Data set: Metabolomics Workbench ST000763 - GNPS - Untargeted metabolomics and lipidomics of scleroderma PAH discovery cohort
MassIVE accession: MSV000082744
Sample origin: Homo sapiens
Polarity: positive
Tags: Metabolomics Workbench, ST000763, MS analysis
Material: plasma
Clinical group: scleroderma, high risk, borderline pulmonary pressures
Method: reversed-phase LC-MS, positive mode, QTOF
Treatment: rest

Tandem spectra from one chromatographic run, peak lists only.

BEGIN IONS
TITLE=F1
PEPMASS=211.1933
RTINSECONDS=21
80.9706 27
88.1093 999
98.9801 190
102.1227 16
109.0391 14
112.8905 17
127.0524 48
155.0371 16
169.0936 52
193.0766 15
193.1242 20
END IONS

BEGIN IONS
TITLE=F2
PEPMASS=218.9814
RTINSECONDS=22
98.9713 13
120.9606 19
136.9348 999
END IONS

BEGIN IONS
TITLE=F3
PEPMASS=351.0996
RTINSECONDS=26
104.9925 69
152.0690 108
186.9944 178
192.0984 31
235.1384 32
253.0915 26
268.1542 184
268.9977 218
269.1355 484
291.1081 55
294.1736 102
308.1853 59
333.1950 63
351.0995 999
END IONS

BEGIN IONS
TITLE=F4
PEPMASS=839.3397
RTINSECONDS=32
425.1359 335
453.1668 999
839.3405 137
END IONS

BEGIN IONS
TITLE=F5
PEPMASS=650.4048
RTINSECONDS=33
119.0858 53
135.0782 14
203.1422 19
219.1737 667
281.1351 13
387.1805 13
397.2033 15
404.1989 7
415.2089 257
432.2384 61
437.1956 21
438.1946 10
453.1637 8
650.4017 999
END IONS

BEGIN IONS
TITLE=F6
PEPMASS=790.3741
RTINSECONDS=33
105.0718 48
121.0661 32
147.0655 17
267.1222 72
281.1017 34
369.1781 29
376.2655 19
385.9550 15
387.1789 999
404.2050 538
415.2126 55
437.1920 32
453.1609 15
790.3741 217
END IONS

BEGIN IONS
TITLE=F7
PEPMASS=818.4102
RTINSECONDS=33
105.0708 16
119.0856 114
135.0803 31
267.1223 22
281.1387 72
295.1172 15
387.1801 296
397.2010 16
404.2066 165
415.2114 999
432.2383 472
818.4090 236
END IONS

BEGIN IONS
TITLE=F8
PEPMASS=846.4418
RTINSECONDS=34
119.0856 146
135.0806 64
147.0654 11
281.1381 139
295.1175 44
397.2004 46
413.8924 15
415.2097 999
432.2361 498
846.4380 179
END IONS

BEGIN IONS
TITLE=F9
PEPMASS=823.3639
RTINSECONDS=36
409.1609 246
437.1930 999
823.3671 284
END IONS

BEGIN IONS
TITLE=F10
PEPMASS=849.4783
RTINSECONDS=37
119.0858 184
120.0885 103
135.0799 50
281.1386 51
282.1423 45
283.1440 34
415.2108 520
416.2148 999
417.2176 973
418.2201 475
432.2371 253
433.2412 492
434.2437 497
435.2453 283
END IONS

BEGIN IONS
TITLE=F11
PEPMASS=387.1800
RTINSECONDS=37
77.0411 44
79.0555 34
93.0724 47
105.0710 999
119.0504 33
121.0653 162
133.0654 48
147.0691 35
175.0155 264
231.0801 34
267.1234 73
275.0679 101
331.1320 736
369.1789 38
END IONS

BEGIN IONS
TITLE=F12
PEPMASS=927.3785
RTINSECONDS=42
379.1066 14
453.1576 125
513.1782 999
867.3591 357
927.3819 464
END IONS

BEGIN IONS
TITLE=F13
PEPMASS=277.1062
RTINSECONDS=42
85.0671 112
95.0877 89
98.9775 827
105.0742 187
109.0633 127
127.0399 137
133.0663 537
157.0189 999
157.0476 152
189.0637 167
199.0306 171
217.0392 447
217.1169 134
235.1676 140
END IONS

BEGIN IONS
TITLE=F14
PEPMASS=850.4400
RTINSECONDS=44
119.0865 163
415.2111 379
416.2156 762
417.2201 999
418.2205 694
419.2212 307
433.2434 252
434.2412 359
435.1762 351
435.2493 260
436.1817 336
437.1942 761
438.1966 449
850.4496 611
END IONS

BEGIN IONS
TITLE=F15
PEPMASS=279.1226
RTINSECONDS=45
54.9899 22
95.0880 22
98.9771 999
133.0653 40
149.0241 379
158.9971 520
159.0340 556
173.0495 40
177.0449 22
201.0462 323
205.0862 48
219.0175 87
219.0550 200
219.0922 153
END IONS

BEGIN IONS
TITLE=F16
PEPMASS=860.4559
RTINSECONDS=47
119.0857 68
133.1006 57
135.0812 22
149.0967 14
281.1381 38
295.1561 23
411.2219 16
415.2104 182
429.2261 999
432.2397 62
445.2437 17
446.2532 517
726.3143 15
860.4515 193
END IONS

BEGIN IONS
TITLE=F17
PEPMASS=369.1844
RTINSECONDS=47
55.0567 14
83.0516 96
129.0669 20
133.0670 21
147.1146 14
173.0912 10
175.0138 72
227.0459 61
240.1518 15
257.0575 125
313.1205 999
352.2343 24
369.1848 702
END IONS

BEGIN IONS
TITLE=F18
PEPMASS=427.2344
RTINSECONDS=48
59.0636 259
89.0573 13
101.1121 27
126.1270 131
127.1291 8
133.0642 15
150.1380 12
284.1706 17
340.2119 6
379.1794 72
391.2702 13
410.1676 27
410.3120 47
427.2375 999
END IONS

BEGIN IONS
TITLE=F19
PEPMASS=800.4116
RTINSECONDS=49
119.0859 97
135.0813 26
281.1413 58
295.1154 17
313.1209 139
351.1940 10
369.1837 568
386.2098 306
397.1989 24
414.2324 12
415.2132 999
432.2380 219
437.1827 13
800.4148 258
END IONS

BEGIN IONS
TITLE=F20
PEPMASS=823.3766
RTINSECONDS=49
407.1817 21
408.1873 41
409.1701 282
415.2043 12
416.2104 11
437.1931 999
438.1968 51
439.1949 31
453.1636 20
454.1644 11
455.1652 23
823.3799 528
END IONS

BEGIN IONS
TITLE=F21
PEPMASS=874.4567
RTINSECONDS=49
119.0861 63
135.0797 18
281.1392 45
397.1966 13
415.2114 524
425.1697 34
438.1989 13
443.2076 24
443.2427 34
459.1745 43
459.3043 13
460.1766 39
460.2701 999
874.4521 66
END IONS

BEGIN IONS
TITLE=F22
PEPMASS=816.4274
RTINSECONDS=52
119.0855 92
133.0652 94
135.0798 25
235.1359 25
251.1280 497
281.1377 57
367.1877 28
385.2012 389
402.2280 276
415.2118 999
432.2395 265
437.1949 27
474.2874 19
816.4336 249
END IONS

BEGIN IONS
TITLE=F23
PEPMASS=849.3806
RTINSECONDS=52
119.0861 35
120.0902 15
415.2138 73
416.2149 161
417.2183 173
418.2181 77
432.2397 18
433.2426 49
434.2466 43
435.1732 999
435.2504 48
437.1942 938
453.1657 47
849.3813 464
END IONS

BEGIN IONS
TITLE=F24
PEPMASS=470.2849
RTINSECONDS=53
74.0990 432
89.0614 139
100.1154 92
102.1295 459
133.0872 187
177.1158 124
327.2048 750
371.2039 204
389.3435 341
393.3329 175
407.3536 142
417.3419 425
453.3235 146
453.3479 999
END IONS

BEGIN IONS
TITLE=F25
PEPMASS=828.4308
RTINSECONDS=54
119.0867 158
135.0804 36
247.1330 34
263.1284 190
397.2007 999
399.1874 21
414.2277 880
415.2127 491
432.2412 189
437.1897 62
438.1980 70
444.2404 21
460.2698 62
828.4246 355
END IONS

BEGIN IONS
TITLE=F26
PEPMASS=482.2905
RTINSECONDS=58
119.0861 157
279.2322 155
283.1834 57
383.3297 81
387.3252 75
401.3418 241
411.3251 271
419.3563 116
422.2294 96
429.3357 516
437.2308 235
447.3458 770
465.3564 635
482.2936 999
END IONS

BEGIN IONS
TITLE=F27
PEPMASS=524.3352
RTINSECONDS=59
88.1131 92
231.0771 25
331.1309 122
339.0298 30
377.0866 62
387.1913 32
395.0992 309
433.1543 47
451.1651 999
489.3582 45
507.2226 118
507.3786 36
515.8539 22
524.3383 482
END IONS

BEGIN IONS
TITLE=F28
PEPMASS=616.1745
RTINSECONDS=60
459.2779 12
498.1497 20
557.1630 112
599.4250 7
614.2065 8
616.1743 999
END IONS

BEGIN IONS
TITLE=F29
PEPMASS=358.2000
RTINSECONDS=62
91.0554 83
149.0232 156
173.1339 16
205.0847 111
228.0863 14
247.0498 18
256.9656 53
291.2139 12
298.9662 14
309.2099 11
313.1454 372
341.0947 348
341.2246 25
358.2014 999
END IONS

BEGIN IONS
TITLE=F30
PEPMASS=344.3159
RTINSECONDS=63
98.9852 102
153.0668 54
157.0992 68
174.9897 79
215.0235 90
233.0357 37
250.9987 124
251.0482 58
295.2212 54
309.2214 43
327.0071 233
327.0770 999
327.2085 48
344.3167 133
END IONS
